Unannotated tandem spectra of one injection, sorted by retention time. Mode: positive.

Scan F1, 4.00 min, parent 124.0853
124.0871 100
113.9663 6
107.0567 5
83.0589 4

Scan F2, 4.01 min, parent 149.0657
133.0500 34
128.0213 35
121.9678 24
120.0365 46
107.0252 39
105.0353 100
99.0028 31
77.0384 30
76.9285 37

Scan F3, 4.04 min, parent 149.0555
149.0589 100
130.0851 9
126.1486 3
105.0336 19
103.0390 4

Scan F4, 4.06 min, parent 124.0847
124.0875 100
84.9624 4
82.9203 4

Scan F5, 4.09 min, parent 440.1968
415.1738 4
415.0308 5
411.7422 4
400.0965 9
398.9314 4
396.0815 6
377.3648 7
371.1458 5
366.3882 5
335.9974 7
325.1127 15
317.9259 5
309.0976 4
307.1129 6
302.9254 4
299.2632 5
293.0669 7
291.1354 11
272.1038 5
270.9792 5
233.0628 4
230.9173 10
219.0804 4
215.0952 4
198.0579 5
178.0563 5
177.0538 100
163.0398 7
154.0162 5
149.0585 7
146.0394 13
140.0685 5
134.0324 4
130.8904 6
115.0885 4
97.9913 4

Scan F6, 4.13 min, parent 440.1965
440.1932 7
436.8842 6
422.1798 6
420.3197 4
417.0755 5
413.2069 11
403.1831 6
395.9398 4
395.4738 6
384.2968 6
379.1656 7
370.0883 5
369.0198 4
365.1363 9
332.9984 10
328.1348 7
319.0546 5
313.0995 5
308.0800 6
293.0444 5
292.1322 5
259.0635 5
258.0573 4
249.1442 5
210.0858 4
209.0090 4
191.0333 5
189.0105 5
178.0573 21
177.0537 100
163.0420 7
155.0928 5
152.0106 5
149.0608 15
145.0936 5
145.0289 14

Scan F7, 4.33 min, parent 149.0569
149.0601 100
145.0135 5
139.9814 6
132.1002 5
126.9317 4
122.0175 8
105.0330 15

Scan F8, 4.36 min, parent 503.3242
503.3187 100
501.2600 9
500.2516 7
488.2280 8
481.9301 6
480.8565 7
453.1858 7
452.1772 13
434.9743 6
428.1418 7
406.7805 6
390.3926 7
384.0215 7
363.8901 8
345.8996 6
337.0955 7
324.2781 9
309.3774 8
291.0506 10
270.8683 6
267.1141 6
263.0787 7
255.9740 8
251.9211 12
234.1718 6
234.1450 7
222.9470 11
215.1181 7
215.0213 6
179.0274 13
175.0331 7
173.1180 8
137.0771 6
136.9993 6
126.0270 6
120.0828 6

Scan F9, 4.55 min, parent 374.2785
374.2785 9
357.2738 3
356.2676 30
355.2654 100
337.2543 8
319.2436 2
273.1869 3
255.2092 3
254.2036 7
247.1699 2
245.1552 7
240.1854 3
239.1811 11
227.1799 5
227.1419 3
213.1650 6
211.1488 2
199.1492 5
185.1339 4
183.1166 2
173.1326 2
171.1176 3
159.1171 6
157.1020 3
147.1165 2
145.1029 6
133.1016 3
131.0855 2
119.0867 3

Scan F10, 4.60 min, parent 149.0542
136.0512 81
135.0805 76
122.0190 57
105.0343 100
105.0197 62

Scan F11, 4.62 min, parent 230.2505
230.2485 100
226.9720 6
221.0410 4
212.1681 4
207.0284 9
206.1018 9
204.9972 5
197.1142 8
195.0475 8
193.0210 6
187.0775 4
177.0587 11
170.1150 6
158.0175 7
149.0720 8
148.0880 6
116.1078 6
95.0845 7
89.0633 7
85.1038 7

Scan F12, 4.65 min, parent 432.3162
432.3138 36
415.3009 17
414.3077 100
413.3155 24
389.9194 9
382.3265 19
367.1174 11
348.1352 10
339.2733 17
321.0546 10
316.1553 12
305.2427 11
291.6911 9
285.1783 9
256.9872 9
251.1816 10
251.1587 11
243.1785 9
241.1837 9
238.1428 9
229.1641 9
215.1824 10
212.1350 9
211.1504 26
189.0344 13
187.1528 14
177.1344 11
175.0744 9
173.1275 9
162.1351 11
160.1312 9
159.1217 15
158.0811 23
147.0427 9
99.9810 9
95.0842 19

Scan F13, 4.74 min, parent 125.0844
125.0816 80
84.9594 100
78.0356 17

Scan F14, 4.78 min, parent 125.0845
120.9798 50
84.9564 65
84.0443 100

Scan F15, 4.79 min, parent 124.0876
124.0872 100
107.9482 4

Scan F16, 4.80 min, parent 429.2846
429.2829 100
427.2467 10
423.0380 8
415.0046 7
413.3176 19
410.9786 8
410.2007 6
406.6683 8
406.2092 5
402.0157 8
391.2851 5
389.2404 6
367.3087 8
351.0402 5
343.0964 8
325.1367 9
308.9356 7
301.2597 5
301.1146 5
300.9140 6
297.1498 9
282.0818 10
274.8322 7
252.9297 5
230.9946 5
230.8389 5
213.0368 5
204.9013 7
195.0200 10
164.0238 5
149.0079 5
133.0659 8
130.9986 6
124.0751 5
97.0654 5
87.0527 6

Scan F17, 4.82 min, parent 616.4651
616.4730 53
600.4581 36
599.4457 41
595.0506 32
558.0151 52
539.9973 53
530.5182 34
477.9926 86
476.0051 65
391.9724 52
373.9651 45
354.0287 29
351.9652 53
336.9502 30
331.9554 56
313.1571 38
311.9456 50
289.9500 46
287.9442 36
285.9578 43
269.9411 69
252.9326 31
249.8995 29
248.9143 30
247.9318 94
246.9263 100
245.9405 100
243.9476 81
222.0246 33
212.9214 81
210.9092 29
190.9584 39
185.9482 62
181.9480 40
175.1350 96
117.0909 56

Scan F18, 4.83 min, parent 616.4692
616.4683 100
600.4460 26
599.4294 17
583.0734 15
539.9948 29
477.9966 22
413.9814 27
413.2358 16
388.1343 14
351.9622 22
333.9410 15
332.9376 19
331.9466 26
311.9526 19
309.9508 25
309.2319 17
296.9325 14
291.2143 16
290.9305 18
289.9388 23
287.9388 21
269.9384 25
268.9282 16
252.9333 22
247.9292 24
246.9234 36
245.9472 20
233.8784 16
233.1787 34
227.9672 14
179.0000 14
175.1354 49
154.0220 16
117.0890 62
111.9264 14
87.0543 14

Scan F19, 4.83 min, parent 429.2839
429.2867 100
427.3177 10
427.1855 6
426.9982 7
414.3235 7
413.3091 61
399.0017 7
395.0674 10
390.0692 8
389.2549 8
387.3186 7
373.9919 7
367.1905 7
353.1627 7
343.0401 7
326.8511 7
325.2506 7
316.0175 6
300.9102 9
293.0107 6
270.0823 7
255.2140 7
254.1933 6
243.1921 6
231.0140 11
229.2004 11
227.1143 8
213.1555 8
201.1646 6
197.0258 9
170.0678 6
165.1000 6
139.1071 6
138.0954 8
126.1019 6
121.0968 8

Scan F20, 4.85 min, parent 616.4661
616.4705 100
599.4422 57
558.0320 33
540.0098 30
529.0247 22
511.2126 23
476.0048 23
457.9915 23
455.9934 28
423.9447 14
413.9716 29
411.9889 19
393.9763 44
349.9484 15
331.9554 28
292.0094 14
289.9427 30
288.9369 19
269.9392 57
254.9320 39
247.9328 17
246.9202 25
245.9309 26
243.9413 37
243.0669 16
228.9150 16
227.9029 18
226.9235 16
185.9509 16
183.9560 19
176.1434 14
175.1367 19
162.9580 14
155.0147 14
117.0887 43
86.9877 17

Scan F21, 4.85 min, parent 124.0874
124.0891 100
120.0353 7
113.9608 4
83.0597 8

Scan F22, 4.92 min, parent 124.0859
124.0881 100
121.0275 8
80.0535 11

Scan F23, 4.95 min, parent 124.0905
124.0889 100
116.9679 4
99.9475 6
84.0472 13
83.0588 3

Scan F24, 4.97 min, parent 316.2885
316.2895 42
314.1614 5
311.9436 5
299.2379 4
297.1318 4
286.9366 5
285.0454 4
278.2154 6
274.1397 5
272.9911 7
262.2598 4
253.0611 5
236.8407 3
236.0905 6
231.0939 4
229.1260 4
194.0843 3
150.0634 8
149.0602 100
123.1192 5
123.0848 7
107.0392 5
105.0348 12
103.9952 8
86.9673 6
85.0281 5
81.0696 8

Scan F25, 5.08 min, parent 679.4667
679.4649 100
676.5214 10
656.5652 8
649.1046 9
633.9913 9
618.8340 8
590.1046 8
584.2711 7
574.0172 10
560.0343 8
559.9397 9
545.0654 12
538.5170 8
459.0684 9
446.1920 9
443.1808 9
418.1031 10
399.0803 8
365.1435 11
363.0256 8
356.0157 9
337.0955 9
335.6514 10
333.9998 7
316.8034 13
315.0110 8
297.9080 9
294.0368 9
278.2907 8
261.2180 12
225.0603 8
180.0506 8
179.0264 8
158.9617 7
125.1351 10
86.0987 9

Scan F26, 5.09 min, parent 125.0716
125.0739 100
120.9821 8
103.0325 11
102.9734 11
84.9608 14
84.0572 10
83.0619 15

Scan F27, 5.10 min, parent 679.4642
679.4670 100
676.5085 3
675.5123 3
669.5384 3
654.0819 3
639.0169 5
637.4735 3
623.2913 3
617.0843 4
606.7509 3
599.0709 3
539.5331 4
538.5406 4
449.3506 3
438.1232 3
415.7066 3
386.9466 3
383.3651 4
365.1417 5
360.2758 5
353.2439 3
337.1099 5
335.0576 3
335.0193 3
322.8733 3
279.2306 3
271.1205 3
263.9871 3
262.2237 4
255.0508 3
239.1753 3
203.0611 3
175.1463 3
169.0240 3
117.9914 4
111.1046 4

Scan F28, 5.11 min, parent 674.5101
674.5135 100
657.4787 17
645.9508 10
645.4627 9
637.2804 9
627.1082 9
602.0410 11
578.8119 8
560.2987 11
556.4660 12
551.2557 8
484.1226 11
479.8186 8
465.2103 9
447.9951 14
407.0547 10
399.2770 8
359.0099 9
337.1110 8
294.9498 8
291.0249 8
290.0435 11
245.1324 8
233.1773 10
231.1183 10
213.9693 8
197.0377 10
175.1318 27
172.0476 9
170.8997 9
142.0971 12
139.0504 10
118.0987 9
117.0946 25
104.1082 10
90.0434 9

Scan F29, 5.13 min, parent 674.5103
674.5123 100
671.2723 7
657.4889 36
653.2726 7
651.8715 8
635.1138 5
623.2452 6
603.2940 5
597.0781 5
578.6104 8
577.0991 8
558.9081 6
557.2351 5
546.2732 5
543.0010 6
537.5120 5
468.1374 5
404.1863 5
403.1831 5
369.2095 8
360.2252 5
343.1495 7
321.0706 5
316.9987 8
298.0920 5
291.2274 10
237.0723 7
233.1752 7
184.0757 5
176.1384 10
175.1330 12
174.9348 5
132.0757 8
126.9787 6
120.0852 6
117.0913 20

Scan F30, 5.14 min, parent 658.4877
658.4840 13
653.1073 5
587.2761 6
582.6763 6
578.0068 6
536.2288 7
533.1945 5
514.9248 6
442.0328 8
431.2606 6
410.0668 6
409.2532 6
407.2965 5
402.2035 5
393.0447 7
367.1707 6
350.2596 6
349.2678 12
341.3166 6
337.1062 9
303.1449 8
291.2207 20
289.2027 6
278.9820 6
277.1331 6
236.1880 6
234.1795 7
233.1683 27
189.0961 6
175.1340 60
169.0296 6
135.0846 13
123.0434 6
117.0912 100
104.0292 6
101.0945 6

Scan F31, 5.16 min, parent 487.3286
487.3349 100
483.2291 7
480.3942 11
473.8159 10
473.2682 6
449.2500 7
447.2268 21
445.1758 5
438.2707 13
431.7283 6
431.2538 10
422.2342 9
419.1798 7
413.2361 9
411.2045 7
410.2370 9
393.1242 5
385.9106 5
383.3342 6
363.1783 5
357.2806 8
313.2678 8
300.2607 6
297.1009 5
287.2358 6
285.2271 6
258.0501 5
249.1112 7
241.8052 6
236.9506 5
231.0017 10
195.0387 5
183.0975 6
168.0802 6
133.0971 6
105.0686 7

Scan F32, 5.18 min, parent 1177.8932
787.6053 5
786.6025 17
785.5984 31
376.2949 3
375.2916 10
359.2880 3
358.2849 25
357.2817 100
339.2715 4
275.2024 2

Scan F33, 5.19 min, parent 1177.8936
787.6055 5
786.6013 21
785.5984 35
749.5779 2
376.2956 3
375.2932 10
359.2888 3
358.2859 25
357.2817 100
339.2713 3

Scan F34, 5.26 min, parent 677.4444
677.4521 100
674.5037 20
674.4042 7
674.2606 7
646.2521 7
622.0310 8
620.8428 7
573.0215 10
547.8780 9
540.7192 9
538.5333 12
538.4900 13
518.8817 10
484.9456 9
469.0515 7
459.3492 10
443.2354 9
436.0203 9
433.0902 8
419.1203 8
390.8202 8
377.1145 8
368.2587 7
365.1477 18
356.9065 9
339.9710 9
337.1036 9
322.9683 8
263.2444 11
222.0636 7
209.1110 7
175.1343 10
173.0506 8
139.0771 7
132.9686 8
123.1141 7

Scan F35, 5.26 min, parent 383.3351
383.3334 100
379.2978 15
366.3319 13
365.2963 7
352.6501 8
348.0498 8
338.1303 11
332.1490 8
299.0325 6
281.1743 7
272.8652 9
257.2133 6
231.2120 6
231.0976 7
228.1812 6
217.9721 10
217.0329 10
215.1813 12
215.1529 6
205.0502 6
203.1761 12
195.1282 7
187.1385 10
186.1412 7
176.1436 7
175.1506 6
173.1307 8
167.1430 8
161.1372 6
159.1229 6
153.1330 6
138.0694 12
137.1328 6
97.0646 10
87.0362 7
79.0568 8

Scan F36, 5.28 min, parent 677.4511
677.4485 100
675.3578 6
663.3514 7
660.1046 5
656.0325 6
598.1188 7
576.3016 5
553.1890 7
538.5320 9
512.1785 6
495.2351 5
451.0165 6
399.0107 7
396.7762 7
370.9362 5
365.1335 9
349.2599 6
333.6683 6
332.9306 11
327.0561 5
313.9042 7
303.1100 7
303.0476 6
291.2203 7
281.8458 5
278.8928 6
276.9341 7
272.0442 6
266.1716 5
245.9974 6
241.1337 6
224.9404 6
195.0321 5
186.0398 6
132.0781 6
119.0064 7

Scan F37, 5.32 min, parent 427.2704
425.2656 9
425.2144 4
425.0946 4
413.0402 9
409.3258 5
409.2563 5
408.2646 16
408.0874 6
402.8213 6
384.8834 6
382.1644 4
367.2040 6
367.0938 5
366.2146 5
309.1214 8
297.9464 5
288.2505 5
286.2536 39
285.7898 5
285.2447 100
254.2603 16
216.9535 6
216.0666 5
198.0558 7
192.8826 5
187.1557 8
181.0278 6
167.0226 7
144.9964 6
142.0218 7
107.9752 7

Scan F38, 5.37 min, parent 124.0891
124.0889 100
90.9457 5
83.0602 8

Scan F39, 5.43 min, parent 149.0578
149.0573 100
134.0645 10
132.0981 8
105.0345 19
88.9493 6

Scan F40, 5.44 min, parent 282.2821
282.2807 100
265.1618 11
264.2733 6
263.2493 8
262.2637 5
259.3061 6
252.2638 6
225.1509 5
215.9908 9
214.1112 6
209.1185 6
199.9835 8
196.9892 9
180.1842 9
166.9039 9
161.1343 6
158.0109 9
155.1480 12
154.1677 10
152.9877 5
145.0511 7
139.9456 6
109.1058 9
96.0057 8
95.0848 6
81.0709 9

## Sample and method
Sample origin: Homo sapiens
Mass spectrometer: impact
Preparation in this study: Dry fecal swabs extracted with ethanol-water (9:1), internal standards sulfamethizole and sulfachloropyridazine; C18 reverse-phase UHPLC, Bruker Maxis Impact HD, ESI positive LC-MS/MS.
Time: day 12
Method: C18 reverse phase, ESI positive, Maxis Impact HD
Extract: ethanol-water (9:1)
Material: feces
Clinical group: healthy
Project: Malawi Legume Study
